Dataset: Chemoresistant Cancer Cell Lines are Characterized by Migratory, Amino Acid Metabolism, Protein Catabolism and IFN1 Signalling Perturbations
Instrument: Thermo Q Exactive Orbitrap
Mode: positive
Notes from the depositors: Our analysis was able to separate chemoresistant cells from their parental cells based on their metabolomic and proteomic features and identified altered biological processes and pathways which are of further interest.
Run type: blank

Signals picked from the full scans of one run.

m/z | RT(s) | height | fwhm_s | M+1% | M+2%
106.9570 | 344 | 3.6e5 | 8 | - | -
235.8883 | 344 | 7.4e5 | 25 | - | -
511.6775 | 345 | 6.3e5 | 14 | - | -
121.9581 | 345 | 4.9e5 | 30 | - | -
372.2494 | 346 | 3.6e5 | 7 | - | -
244.7897 | 346 | 3.5e5 | 6 | - | -
146.9961 | 347 | 1.2e6 | 9 | - | -
123.0552 | 347 | 7.3e5 | 81 | - | -
597.6395 | 348 | 7.7e5 | 14 | - | -
193.0947 | 348 | 6.3e5 | 59 | - | -
336.1802 | 348 | 4.6e5 | 21 | - | -
326.8231 | 350 | 5.4e5 | 10 | - | -
233.9604 | 351 | 4.7e5 | 6 | - | -
376.7481 | 352 | 5.4e5 | 27 | - | -
133.9599 | 352 | 5.2e5 | 19 | - | -
146.9561 | 354 | 5.2e5 | 8 | - | -
164.9816 | 356 | 4.9e5 | 24 | - | -
684.5721 | 359 | 5.7e5 | 25 | - | -
329.8449 | 359 | 5.6e5 | 20 | - | -
151.0968 | 360 | 5.3e5 | 18 | - | -
114.0915 | 360 | 4.7e5 | 17 | - | -
702.4956 | 361 | 5.7e5 | 21 | - | -
145.0257 | 362 | 1.3e6 | 10 | - | -
332.1218 | 362 | 7.7e5 | 15 | - | -
90.0914 | 362 | 7.7e5 | 19 | - | -
420.7456 | 362 | 5.5e5 | 5 | - | -
139.0502 | 362 | 4.4e5 | 8 | - | -
88.0757 | 362 | 4.3e5 | 10 | - | -
103.9515 | 364 | 4.6e5 | 5 | - | -
589.6454 | 364 | 1.2e6 | 34 | - | -
331.2541 | 364 | 1.0e6 | 31 | - | -
249.1847 | 364 | 6.6e5 | 24 | - | -
421.0548 | 364 | 5.3e5 | 16 | - | -
331.2020 | 366 | 5.0e5 | 10 | - | -
511.6782 | 366 | 4.8e5 | 5 | - | -
144.9528 | 366 | 4.0e5 | 8 | - | -
250.0509 | 367 | 5.2e5 | 25 | - | -
142.0861 | 369 | 6.8e5 | 22 | - | -
336.1802 | 369 | 5.0e5 | 17 | - | -
128.0708 | 369 | 4.1e5 | 22 | - | -
682.5738 | 370 | 7.5e5 | 45 | - | -
100.1121 | 370 | 5.0e5 | 38 | - | -
461.6846 | 371 | 7.2e5 | 18 | - | -
194.1176 | 371 | 6.5e5 | 39 | - | -
171.1488 | 371 | 5.7e5 | 29 | - | -
103.9504 | 371 | 4.7e5 | 6 | - | -
146.9960 | 372 | 1.1e6 | 27 | - | -
233.8767 | 372 | 5.9e5 | 16 | - | -
419.0558 | 372 | 5.1e5 | 10 | - | -
476.3300 | 372 | 3.6e5 | 8 | - | -
329.8447 | 373 | 4.7e5 | 6 | - | -
698.5426 | 373 | 5.1e5 | 11 | - | -
146.9639 | 374 | 8.4e5 | 12 | - | -
240.7938 | 375 | 5.9e5 | 11 | - | -
680.5713 | 375 | 5.7e5 | 118 | - | -
139.0502 | 375 | 4.3e5 | 5 | - | -
233.9389 | 376 | 9.4e5 | 10 | - | -
511.6779 | 376 | 5.6e5 | 13 | - | -
597.6396 | 376 | 5.3e5 | 10 | - | -
277.2295 | 377 | 7.4e5 | 17 | - | -
239.1277 | 377 | 6.0e5 | 23 | - | -
461.6850 | 377 | 5.9e5 | 8 | - | -
235.9518 | 378 | 6.2e5 | 21 | - | -
256.0587 | 378 | 5.0e5 | 10 | - | -
277.1991 | 378 | 4.1e5 | 13 | - | -
383.2174 | 379 | 1.3e6 | 108 | - | -
501.7153 | 379 | 5.3e5 | 35 | - | -
313.1761 | 379 | 4.1e5 | 7 | - | -
326.8232 | 380 | 6.2e5 | 25 | - | -
114.0914 | 380 | 5.8e5 | 15 | - | -
214.0999 | 381 | 3.6e5 | 8 | - | -
164.9815 | 382 | 5.3e5 | 15 | - | -
145.8681 | 382 | 4.9e5 | 9 | - | -
513.6753 | 383 | 8.3e5 | 61 | - | -
217.0333 | 383 | 4.7e5 | 9 | - | -
103.9505 | 383 | 4.1e5 | 8 | - | -
130.0861 | 383 | 5.3e5 | 8 | - | -
348.7731 | 384 | 7.9e5 | 12 | - | -
421.0554 | 384 | 5.4e5 | 15 | - | -
287.8150 | 385 | 5.6e5 | 16 | - | -
331.7243 | 385 | 5.0e5 | 10 | - | -
106.9570 | 385 | 4.3e5 | 27 | - | -
351.7519 | 386 | 7.0e5 | 9 | - | -
401.2473 | 386 | 4.2e5 | 8 | - | -
413.2880 | 387 | 1.1e6 | 7 | - | -
335.8092 | 387 | 6.8e5 | 14 | - | -
331.7556 | 387 | 5.9e5 | 5 | - | -
133.9597 | 387 | 4.8e5 | 8 | - | -
405.1990 | 387 | 4.7e5 | 12 | - | -
194.0844 | 387 | 4.5e5 | 7 | - | -
119.0897 | 387 | 3.5e5 | 8 | - | -
113.0710 | 387 | 3.3e5 | 6 | - | -
146.9995 | 388 | 1.3e6 | 23 | - | -
145.0059 | 388 | 1.0e6 | 4 | - | -
233.9390 | 388 | 9.5e5 | 22 | - | -
349.2648 | 388 | 8.2e5 | 39 | - | -
172.1162 | 388 | 6.6e5 | 30 | - | -
332.1217 | 388 | 6.1e5 | 18 | - | -
118.0825 | 388 | 3.5e5 | 6 | - | -
149.0232 | 389 | 1.2e6 | 6 | - | -
701.4923 | 389 | 1.2e6 | 27 | - | -
597.6385 | 389 | 5.7e5 | 9 | - | -
329.8457 | 389 | 4.7e5 | 12 | - | -
92.0584 | 389 | 4.6e5 | 82 | - | -
461.6845 | 389 | 4.5e5 | 15 | - | -
146.9642 | 390 | 9.2e5 | 11 | - | -
463.6828 | 390 | 6.9e5 | 21 | - | -
684.5728 | 390 | 5.0e5 | 21 | - | -
388.2528 | 390 | 3.0e5 | 9 | - | -
300.2036 | 391 | 6.6e5 | 16 | - | -
682.5193 | 391 | 5.9e5 | 38 | - | -
249.1849 | 391 | 5.3e5 | 15 | - | -
223.0966 | 392 | 4.7e5 | 5 | - | -
389.8125 | 393 | 4.8e5 | 12 | - | -
144.1028 | 393 | 4.5e5 | 17 | - | -
235.0804 | 393 | 3.6e5 | 5 | - | -
702.4968 | 395 | 6.8e5 | 13 | - | -
142.0862 | 395 | 5.7e5 | 12 | - | -
121.9580 | 396 | 5.0e5 | 14 | - | -
233.9338 | 397 | 7.6e5 | 14 | - | -
100.1121 | 397 | 4.9e5 | 6 | - | -
103.9505 | 398 | 4.1e5 | 9 | - | -
239.1388 | 401 | 8.8e5 | 70 | - | -
144.1030 | 401 | 6.4e5 | 8 | - | -
241.1542 | 401 | 4.8e5 | 13 | - | -
277.2294 | 401 | 4.4e5 | 8 | - | -
229.1813 | 402 | 7.6e5 | 93 | - | -
210.1103 | 402 | 5.3e5 | 5 | - | -
113.0708 | 402 | 4.7e5 | 11 | - | -
139.0502 | 402 | 4.5e5 | 19 | - | -
472.3763 | 403 | 9.0e5 | 126 | - | -
331.2541 | 403 | 8.9e5 | 82 | - | -
152.1070 | 403 | 6.8e5 | 7 | - | -
146.9636 | 403 | 1.0e6 | 9 | - | -
233.1857 | 403 | 5.6e5 | 12 | - | -
158.1539 | 403 | 5.1e5 | 9 | - | -
194.0845 | 403 | 4.7e5 | 5 | - | -
153.0908 | 404 | 5.0e5 | 7 | - | -
277.1993 | 404 | 4.1e5 | 12 | - | -
142.1227 | 405 | 1.2e6 | 12 | - | -
146.9567 | 405 | 1.2e6 | 9 | - | -
166.9803 | 405 | 5.5e5 | 15 | - | -
150.1124 | 407 | 6.8e5 | 43 | - | -
270.1547 | 409 | 5.2e5 | 14 | - | -
189.1318 | 410 | 7.8e5 | 12 | - | -
103.9514 | 410 | 5.2e5 | 10 | - | -
272.2332 | 411 | 8.4e5 | 50 | - | -
193.0947 | 411 | 8.2e5 | 59 | - | -
256.0590 | 411 | 6.4e5 | 18 | - | -
100.1121 | 411 | 6.1e5 | 27 | - | -
214.0998 | 411 | 4.0e5 | 9 | - | -
128.0708 | 412 | 4.9e5 | 6 | - | -
260.2219 | 412 | 4.4e5 | 7 | - | -
106.9571 | 412 | 4.3e5 | 5 | - | -
698.5407 | 412 | 3.9e5 | 6 | - | -
144.1037 | 412 | 3.7e5 | 10 | - | -
103.9508 | 413 | 4.8e5 | 8 | - | -
85.0638 | 413 | 3.6e5 | 6 | - | -
277.2294 | 414 | 6.0e5 | 25 | - | -
331.8134 | 414 | 4.3e5 | 11 | - | -
146.9962 | 415 | 1.1e6 | 7 | - | -
151.0966 | 415 | 6.9e5 | 30 | - | -
418.7768 | 416 | 7.4e5 | 101 | - | -
335.8091 | 416 | 6.8e5 | 28 | - | -
171.1490 | 416 | 6.0e5 | 19 | - | -
129.9579 | 416 | 3.9e5 | 7 | - | -
333.8114 | 417 | 1.2e6 | 14 | - | -
419.0559 | 417 | 7.2e5 | 15 | - | -
340.2168 | 417 | 6.7e5 | 16 | - | -
142.0860 | 417 | 5.4e5 | 15 | - | -
150.1124 | 417 | 5.3e5 | 34 | - | -
277.1991 | 418 | 4.0e5 | 8 | - | -
372.2493 | 420 | 5.3e5 | 23 | - | -
250.1182 | 421 | 5.1e5 | 9 | - | -
336.1806 | 421 | 4.1e5 | 5 | - | -
260.9255 | 422 | 6.5e5 | 11 | - | -
682.5193 | 422 | 4.9e5 | 11 | - | -
329.8454 | 423 | 4.8e5 | 8 | - | -
461.6844 | 423 | 4.5e5 | 13 | - | -
445.1661 | 423 | 3.5e5 | 5 | - | -
233.9465 | 423 | 4.5e5 | 5 | - | -
405.1995 | 424 | 5.6e5 | 9 | - | -
260.2225 | 425 | 3.8e5 | 5 | - | -
413.2886 | 426 | 8.9e5 | 42 | - | -
332.1219 | 426 | 7.9e5 | 37 | - | -
145.8688 | 426 | 6.5e5 | 11 | - | -
116.0707 | 426 | 5.4e5 | 48 | - | -
513.6755 | 426 | 3.9e5 | 5 | - | -
326.8232 | 427 | 6.7e5 | 14 | - | -
119.0895 | 428 | 4.7e5 | 8 | - | -
128.0708 | 429 | 5.6e5 | 13 | - | -
146.9349 | 430 | 8.1e5 | 156 | - | -
233.9596 | 430 | 4.8e5 | 5 | - | -
388.2524 | 430 | 4.6e5 | 11 | - | -
144.1033 | 431 | 6.9e5 | 25 | - | -
235.9579 | 431 | 4.9e5 | 9 | - | -
103.9514 | 431 | 4.8e5 | 5 | - | -
462.3516 | 431 | 4.7e5 | 8 | - | -
249.1847 | 432 | 7.1e5 | 30 | - | -
88.0756 | 432 | 4.2e5 | 15 | - | -
